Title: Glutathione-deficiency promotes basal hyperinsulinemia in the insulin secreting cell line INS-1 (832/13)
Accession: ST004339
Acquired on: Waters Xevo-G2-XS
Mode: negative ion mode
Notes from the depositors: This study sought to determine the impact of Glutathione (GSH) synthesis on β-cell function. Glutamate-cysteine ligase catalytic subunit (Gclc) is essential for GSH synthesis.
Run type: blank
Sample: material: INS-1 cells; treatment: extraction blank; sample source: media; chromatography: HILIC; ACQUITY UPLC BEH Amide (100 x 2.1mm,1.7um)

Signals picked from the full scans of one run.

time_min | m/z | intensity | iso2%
5.27 | 866.974 | 1.1e4 | -
5.27 | 1144.951 | 1.1e4 | -
5.27 | 750.978 | 1.0e4 | -
5.27 | 967.966 | 5.9e3 | -
5.27 | 792.480 | 4.4e3 | -
5.27 | 826.472 | 4.3e3 | -
5.27 | 1177.944 | 3.6e3 | -
5.28 | 560.976 | 3.7e4 | 7
5.28 | 328.983 | 1.6e4 | -
5.28 | 912.952 | 1.6e4 | -
5.28 | 784.974 | 1.2e4 | -
5.28 | 844.963 | 1.1e4 | -
5.28 | 818.966 | 8.3e3 | -
5.28 | 859.969 | 6.6e3 | -
5.28 | 885.964 | 6.1e3 | -
5.28 | 1035.958 | 4.6e3 | -
5.28 | 1095.943 | 4.2e3 | -
5.28 | 852.963 | 4.2e3 | -
5.28 | 803.963 | 4.1e3 | -
5.28 | 893.961 | 3.9e3 | -
5.28 | 1114.935 | 3.9e3 | -
5.28 | 1102.960 | 3.8e3 | -
5.28 | 1020.951 | 3.7e3 | -
5.28 | 1199.964 | 3.7e3 | -
5.28 | 1117.960 | 3.6e3 | -
5.28 | 920.459 | 3.6e3 | -
5.28 | 710.967 | 3.1e4 | 7
5.28 | 628.965 | 1.7e4 | -
5.28 | 1062.943 | 1.2e4 | -
5.28 | 825.971 | 1.1e4 | -
5.28 | 743.970 | 1.1e4 | -
5.28 | 980.943 | 7.8e3 | -
5.28 | 919.962 | 7.8e3 | -
5.28 | 777.966 | 7.7e3 | -
5.28 | 696.960 | 7.2e3 | -
5.28 | 837.954 | 6.4e3 | -
5.28 | 546.961 | 6.2e3 | -
5.28 | 953.951 | 5.4e3 | -
5.28 | 1196.939 | 4.7e3 | 47
5.28 | 770.959 | 4.6e3 | -
